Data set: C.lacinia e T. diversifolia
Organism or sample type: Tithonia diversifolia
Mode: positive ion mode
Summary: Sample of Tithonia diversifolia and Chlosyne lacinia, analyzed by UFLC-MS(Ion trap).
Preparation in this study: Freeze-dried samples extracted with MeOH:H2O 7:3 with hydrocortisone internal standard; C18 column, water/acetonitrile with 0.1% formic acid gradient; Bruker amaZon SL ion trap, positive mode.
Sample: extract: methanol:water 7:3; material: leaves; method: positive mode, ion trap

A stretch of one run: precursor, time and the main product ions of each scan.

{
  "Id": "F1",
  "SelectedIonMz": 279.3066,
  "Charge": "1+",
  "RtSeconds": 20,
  "peakList": [[149.1061, 100], [219.1272, 92], [205.1685, 47], [201.0971, 16]]
}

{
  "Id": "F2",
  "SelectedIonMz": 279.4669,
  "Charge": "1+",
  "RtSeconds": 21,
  "peakList": [[219.1190, 100], [149.1021, 91], [205.1399, 30], [201.1494, 14], [191.1033, 7], [163.1795, 6], [223.1770, 6]]
}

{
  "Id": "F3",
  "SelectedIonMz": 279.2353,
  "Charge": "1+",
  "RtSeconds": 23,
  "peakList": [[149.0916, 100], [219.0983, 69], [205.1223, 33], [201.1074, 10], [233.2461, 7]]
}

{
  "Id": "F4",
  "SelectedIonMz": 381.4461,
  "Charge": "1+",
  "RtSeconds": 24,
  "peakList": [[243.1743, 100], [261.1722, 67], [215.2184, 42], [225.1554, 41], [197.1948, 37], [275.2086, 30], [293.1726, 18], [181.2004, 17], [163.1092, 14], [247.1392, 12], [187.2275, 10], [199.2426, 10], [135.1656, 10], [179.1980, 9], [173.2102, 9], [363.3893, 7], [221.1692, 7], [169.1753, 7], [183.1920, 6], [205.1845, 6], [216.1797, 5], [142.1480, 5], [201.2151, 5], [203.1195, 4], [279.0973, 4]]
}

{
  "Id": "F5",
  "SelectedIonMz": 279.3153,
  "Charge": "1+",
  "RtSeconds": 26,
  "peakList": [[149.1117, 100], [219.1173, 79], [205.1110, 40], [261.2035, 10], [201.0689, 9], [233.2733, 5]]
}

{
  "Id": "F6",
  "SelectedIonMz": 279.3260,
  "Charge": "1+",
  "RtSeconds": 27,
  "peakList": [[219.1491, 100], [149.1302, 87], [205.1478, 60], [201.1053, 15], [261.1470, 5], [246.9607, 5]]
}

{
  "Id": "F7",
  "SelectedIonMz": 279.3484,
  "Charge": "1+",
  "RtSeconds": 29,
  "peakList": [[149.1042, 100], [219.1196, 82], [205.1460, 43], [201.0479, 16], [243.1795, 6], [223.1264, 6], [204.2081, 5], [133.1169, 4]]
}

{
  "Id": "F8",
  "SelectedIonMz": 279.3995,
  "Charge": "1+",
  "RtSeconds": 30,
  "peakList": [[219.1300, 100], [149.1139, 99], [205.1062, 46], [201.0802, 31], [173.0806, 9], [215.1481, 6], [204.0645, 4]]
}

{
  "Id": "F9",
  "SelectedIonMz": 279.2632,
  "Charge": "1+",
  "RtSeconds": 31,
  "peakList": [[149.1184, 100], [219.1499, 68], [205.1205, 48], [201.1238, 25], [182.0857, 7], [261.3046, 5], [243.1482, 4]]
}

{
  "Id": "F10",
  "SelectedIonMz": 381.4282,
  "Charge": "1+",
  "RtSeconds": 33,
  "peakList": [[243.1639, 100], [261.2094, 75], [215.1776, 64], [197.1512, 52], [275.1740, 31], [225.1799, 29], [201.1508, 23], [181.1794, 22], [279.1999, 17], [179.1819, 16], [293.2332, 15], [205.2270, 15], [169.1479, 15], [233.2405, 11], [199.2058, 11], [171.1706, 9], [363.2717, 8], [229.2168, 8], [187.1806, 8], [159.1955, 8], [163.1326, 7], [173.2093, 7], [193.1098, 6], [247.1961, 5], [145.1842, 5], [203.2330, 5], [221.1156, 5], [217.1634, 4]]
}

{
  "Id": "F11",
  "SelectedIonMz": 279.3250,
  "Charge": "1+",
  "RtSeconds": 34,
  "peakList": [[219.1341, 100], [149.1088, 87], [205.1143, 40], [201.1970, 12]]
}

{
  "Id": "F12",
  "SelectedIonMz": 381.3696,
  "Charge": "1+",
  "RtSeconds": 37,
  "peakList": [[243.1498, 100], [261.1963, 59], [215.1678, 53], [197.2012, 52], [225.1882, 36], [201.2041, 25], [181.1856, 22], [275.2213, 21], [187.2206, 20], [169.2082, 16], [205.1877, 15], [179.2183, 14], [173.1671, 13], [159.1938, 11], [161.1900, 11], [199.2306, 11], [279.2314, 10], [165.1673, 9], [247.2363, 9], [163.1579, 8], [145.1855, 8], [293.2567, 7], [233.2030, 7], [229.1558, 6], [193.0686, 6], [133.0532, 6], [363.3581, 6], [180.8705, 5]]
}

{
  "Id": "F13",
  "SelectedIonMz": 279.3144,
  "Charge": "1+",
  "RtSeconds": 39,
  "peakList": [[149.1197, 100], [219.1451, 74], [205.0965, 57], [201.1190, 26], [223.1828, 7], [261.2443, 4]]
}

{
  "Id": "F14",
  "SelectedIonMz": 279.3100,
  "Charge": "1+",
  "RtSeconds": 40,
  "peakList": [[219.1293, 100], [149.1433, 100], [205.1074, 48], [201.2080, 13], [231.2106, 11], [151.1170, 8], [222.1485, 5], [261.1793, 5]]
}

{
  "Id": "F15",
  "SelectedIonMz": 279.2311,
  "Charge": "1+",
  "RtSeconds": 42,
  "peakList": [[219.1176, 100], [149.1011, 93], [205.1460, 36], [201.0614, 16], [215.1652, 10], [263.3047, 4]]
}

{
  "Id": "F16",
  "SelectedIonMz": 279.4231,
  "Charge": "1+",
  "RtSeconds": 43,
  "peakList": [[149.1272, 100], [219.1161, 78], [205.1559, 43], [201.1741, 12], [223.0848, 6]]
}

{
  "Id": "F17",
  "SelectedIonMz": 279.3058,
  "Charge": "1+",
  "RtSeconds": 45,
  "peakList": [[149.1342, 100], [219.1279, 90], [205.1068, 48], [201.1132, 17], [204.7596, 4]]
}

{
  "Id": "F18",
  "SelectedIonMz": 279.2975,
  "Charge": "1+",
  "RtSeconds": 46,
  "peakList": [[219.1438, 100], [149.1245, 74], [205.1676, 39], [201.1402, 18]]
}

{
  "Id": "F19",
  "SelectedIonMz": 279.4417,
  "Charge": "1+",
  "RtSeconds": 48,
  "peakList": [[149.1338, 100], [219.1560, 89], [205.1365, 58], [201.1149, 26], [261.2160, 7]]
}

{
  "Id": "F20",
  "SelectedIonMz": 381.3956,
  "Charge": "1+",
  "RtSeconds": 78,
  "peakList": [[243.1654, 100], [261.1996, 90], [215.1822, 66], [197.1778, 48], [275.2115, 46], [181.1370, 38], [225.1621, 37], [199.1616, 28], [201.1215, 21], [169.1788, 19], [193.1558, 15], [187.1913, 14], [173.2051, 13], [161.1752, 12], [163.1810, 11], [205.1688, 11], [165.1128, 10], [184.0954, 9], [279.0453, 9], [179.2016, 9], [257.1833, 9], [210.1795, 8], [191.1447, 8], [363.3050, 7], [331.2731, 6], [207.1779, 6], [293.1747, 6], [311.2422, 6]]
}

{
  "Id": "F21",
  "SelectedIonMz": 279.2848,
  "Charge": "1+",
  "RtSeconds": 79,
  "peakList": [[149.1106, 100], [219.1199, 80], [205.1529, 55], [201.0855, 11], [243.0685, 10], [204.7909, 7], [189.1482, 7], [235.2105, 6], [223.0857, 6]]
}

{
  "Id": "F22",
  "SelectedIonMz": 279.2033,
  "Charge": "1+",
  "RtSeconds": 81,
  "peakList": [[149.0886, 100], [219.1217, 87], [205.1077, 28], [201.1690, 20], [191.0401, 4]]
}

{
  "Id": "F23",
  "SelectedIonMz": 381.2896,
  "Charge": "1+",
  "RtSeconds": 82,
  "peakList": [[243.1929, 100], [215.1938, 59], [261.1629, 44], [225.1761, 34], [201.1631, 27], [275.1998, 26], [197.1260, 25], [181.2122, 22], [173.1994, 20], [199.1449, 19], [169.1717, 18], [187.1389, 15], [171.1949, 10], [293.2316, 10], [217.1621, 10], [279.1707, 9], [179.2153, 7], [191.2279, 7], [121.1612, 7], [233.2263, 7], [205.1262, 7], [219.0815, 7], [161.1943, 6], [157.1485, 6], [247.3106, 5], [155.1375, 5], [269.2143, 4], [131.1481, 4]]
}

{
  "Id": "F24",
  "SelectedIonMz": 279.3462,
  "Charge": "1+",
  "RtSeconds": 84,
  "peakList": [[149.1358, 100], [219.1163, 98], [205.1183, 54], [201.1251, 15], [231.2105, 5], [215.0544, 5]]
}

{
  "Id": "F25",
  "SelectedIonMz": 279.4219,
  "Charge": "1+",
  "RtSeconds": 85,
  "peakList": [[149.1415, 100], [219.1014, 90], [205.1690, 37], [201.1436, 14], [223.2071, 8], [261.1715, 7], [235.1755, 6], [147.1481, 6]]
}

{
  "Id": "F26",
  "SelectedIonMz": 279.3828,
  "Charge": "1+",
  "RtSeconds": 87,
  "peakList": [[149.1058, 100], [219.1489, 69], [205.1012, 39], [201.1797, 11], [237.1920, 5]]
}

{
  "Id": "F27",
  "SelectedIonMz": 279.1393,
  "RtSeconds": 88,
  "peakList": [[149.1147, 100], [219.1244, 31], [205.1087, 27], [201.2302, 16], [204.8173, 8], [222.9921, 4]]
}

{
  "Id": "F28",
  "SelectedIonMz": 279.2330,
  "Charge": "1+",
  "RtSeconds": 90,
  "peakList": [[149.1461, 100], [219.1220, 65], [205.1300, 38], [232.1170, 9], [201.1169, 8], [222.9609, 5], [159.0545, 5]]
}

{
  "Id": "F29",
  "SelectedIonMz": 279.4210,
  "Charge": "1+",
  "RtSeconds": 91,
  "peakList": [[219.1265, 100], [149.1467, 93], [205.1517, 52], [201.1060, 19], [250.2730, 5], [181.0857, 5]]
}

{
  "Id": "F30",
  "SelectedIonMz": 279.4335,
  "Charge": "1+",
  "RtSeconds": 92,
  "peakList": [[219.0992, 100], [149.1490, 86], [205.1298, 33], [201.1151, 7]]
}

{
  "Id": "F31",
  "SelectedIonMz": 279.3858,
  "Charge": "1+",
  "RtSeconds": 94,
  "peakList": [[149.1581, 100], [219.1216, 61], [205.1379, 41], [201.1103, 15], [204.8839, 12], [191.1686, 4]]
}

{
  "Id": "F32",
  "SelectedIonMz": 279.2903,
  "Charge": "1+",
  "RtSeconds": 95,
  "peakList": [[149.1121, 100], [219.1006, 98], [205.1349, 51], [201.1248, 18], [187.1617, 8], [243.1598, 7], [223.1544, 7], [261.2125, 6], [215.1469, 6], [197.1786, 5], [189.7732, 4]]
}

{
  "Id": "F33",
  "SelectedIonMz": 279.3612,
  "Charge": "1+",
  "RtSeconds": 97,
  "peakList": [[219.1312, 100], [149.1339, 49], [205.1366, 26], [201.1131, 15]]
}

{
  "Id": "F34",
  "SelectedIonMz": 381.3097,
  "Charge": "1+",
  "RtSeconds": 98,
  "peakList": [[243.1938, 100], [261.2048, 98], [215.2270, 72], [197.2091, 54], [181.1911, 45], [225.1604, 43], [275.1951, 40], [187.1491, 20], [279.1835, 18], [293.2208, 18], [179.1877, 17], [201.1567, 16], [233.1728, 16], [311.1943, 15], [171.1430, 13], [145.1909, 11], [163.1386, 11], [173.1619, 11], [169.2168, 11], [199.2043, 10], [203.1712, 9], [137.0984, 9], [229.1861, 9], [217.0897, 8], [154.1480, 6], [175.2108, 6], [193.0923, 6], [344.9604, 5]]
}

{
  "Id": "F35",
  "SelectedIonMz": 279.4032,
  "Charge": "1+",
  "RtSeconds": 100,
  "peakList": [[219.1176, 100], [149.1008, 83], [205.1106, 44], [201.1431, 25], [261.1243, 6]]
}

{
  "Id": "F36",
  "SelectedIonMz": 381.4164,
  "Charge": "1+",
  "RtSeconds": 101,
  "peakList": [[243.1613, 100], [261.1813, 93], [215.2143, 82], [225.1487, 46], [197.1764, 41], [293.1917, 33], [181.2264, 29], [169.2025, 29], [275.2125, 28], [201.1393, 26], [187.1338, 26], [199.1759, 24], [247.1673, 16], [233.1889, 15], [219.1556, 14], [179.1877, 13], [145.1834, 11], [279.2407, 9], [173.1938, 9], [183.1003, 8], [185.1613, 8], [176.1172, 8], [363.3269, 8], [151.0965, 7], [229.2107, 7], [317.3671, 7], [143.1344, 7], [207.1955, 6]]
}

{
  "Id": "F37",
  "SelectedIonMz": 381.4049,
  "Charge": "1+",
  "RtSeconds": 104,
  "peakList": [[243.1856, 100], [261.2183, 93], [215.1782, 64], [181.1459, 59], [225.1532, 57], [197.2345, 37], [201.1349, 28], [187.1711, 27], [233.2714, 18], [275.2092, 18], [199.2134, 18], [279.1681, 17], [363.2619, 17], [179.0997, 16], [221.1415, 15], [161.1525, 15], [183.1427, 14], [205.2307, 14], [175.1551, 14], [247.1746, 13], [143.1900, 12], [171.1919, 12], [169.1450, 10], [147.1660, 10], [227.1481, 9], [293.2631, 9], [173.0762, 9], [166.1868, 8]]
}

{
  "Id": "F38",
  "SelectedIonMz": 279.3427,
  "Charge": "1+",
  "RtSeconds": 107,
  "peakList": [[149.1070, 100], [219.1355, 70], [205.1428, 45], [261.1848, 9], [201.1521, 9], [247.2737, 5], [204.7622, 5], [223.1974, 5]]
}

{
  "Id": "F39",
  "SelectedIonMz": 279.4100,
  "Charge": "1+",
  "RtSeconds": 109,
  "peakList": [[219.1435, 100], [149.1209, 84], [205.1627, 34], [201.1484, 5], [261.2733, 5]]
}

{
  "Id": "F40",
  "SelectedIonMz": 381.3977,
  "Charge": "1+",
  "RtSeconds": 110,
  "peakList": [[243.1656, 100], [261.1770, 57], [215.1989, 52], [225.1751, 47], [181.1482, 36], [197.1847, 31], [187.1534, 17], [275.1970, 15], [279.1671, 14], [161.1900, 14], [199.1776, 14], [173.1998, 11], [247.1629, 11], [169.2152, 11], [189.1372, 10], [179.0961, 10], [257.1794, 8], [163.0256, 8], [229.1361, 7], [175.2134, 6], [363.1680, 5], [233.1402, 5], [349.2497, 5], [219.1659, 4], [242.8045, 4]]
}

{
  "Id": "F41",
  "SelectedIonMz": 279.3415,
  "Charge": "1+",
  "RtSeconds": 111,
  "peakList": [[149.1360, 100], [219.1166, 49], [205.1639, 21], [177.1171, 7], [261.1594, 7]]
}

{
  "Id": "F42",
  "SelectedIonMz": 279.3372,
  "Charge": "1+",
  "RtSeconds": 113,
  "peakList": [[149.1294, 100], [219.1325, 87], [205.1429, 49], [243.2072, 7], [201.0894, 6]]
}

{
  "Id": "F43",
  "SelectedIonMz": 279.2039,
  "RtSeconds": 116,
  "peakList": [[149.1400, 100], [219.1545, 69], [205.1564, 25], [201.1384, 10], [221.0545, 6], [233.1086, 4]]
}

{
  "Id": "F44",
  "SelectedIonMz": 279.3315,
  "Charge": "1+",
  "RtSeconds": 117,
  "peakList": [[149.1213, 100], [219.1139, 66], [205.1031, 36], [201.0834, 8], [260.2421, 5], [255.9609, 4]]
}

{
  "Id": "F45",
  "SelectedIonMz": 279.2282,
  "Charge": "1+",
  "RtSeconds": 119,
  "peakList": [[149.1008, 100], [219.1166, 56], [205.1408, 30], [201.0435, 12], [223.0843, 8], [159.1556, 5], [167.1859, 5]]
}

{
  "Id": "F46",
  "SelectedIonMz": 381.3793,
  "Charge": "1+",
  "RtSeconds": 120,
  "peakList": [[243.1771, 100], [215.1463, 74], [261.1676, 65], [225.0988, 44], [197.1959, 31], [171.2069, 22], [181.2043, 22], [275.1842, 22], [169.1738, 17], [187.2267, 16], [233.1832, 15], [205.2322, 14], [163.1656, 13], [201.2340, 13], [247.1938, 12], [179.1212, 11], [173.1332, 10], [279.2218, 9], [219.1951, 9], [161.0780, 9], [135.1518, 9], [217.1632, 8], [184.1513, 7], [221.1003, 7], [199.1277, 7], [193.2483, 6], [293.2602, 5], [229.1302, 5]]
}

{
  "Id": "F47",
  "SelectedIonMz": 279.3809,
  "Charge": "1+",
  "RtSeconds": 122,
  "peakList": [[149.1143, 100], [219.1115, 95], [205.1576, 50], [201.1777, 15], [187.1169, 9], [261.1794, 5], [243.2735, 4]]
}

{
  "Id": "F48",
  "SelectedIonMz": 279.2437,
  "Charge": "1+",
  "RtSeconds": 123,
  "peakList": [[219.1283, 100], [149.1116, 97], [205.1400, 38], [201.1445, 20], [215.1795, 4]]
}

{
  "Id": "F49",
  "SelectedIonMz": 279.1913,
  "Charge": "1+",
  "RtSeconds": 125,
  "peakList": [[149.1266, 100], [219.0929, 70], [205.1692, 26], [201.1681, 7], [191.1795, 5]]
}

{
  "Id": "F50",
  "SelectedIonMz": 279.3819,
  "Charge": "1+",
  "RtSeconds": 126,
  "peakList": [[149.1383, 100], [219.1284, 95], [205.1352, 42], [201.1756, 7], [233.2299, 6], [191.1506, 5]]
}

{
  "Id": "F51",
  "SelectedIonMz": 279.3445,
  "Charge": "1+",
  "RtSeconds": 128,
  "peakList": [[149.1354, 100], [219.1196, 92], [205.1232, 51], [201.1812, 20], [261.1790, 8], [243.0545, 4]]
}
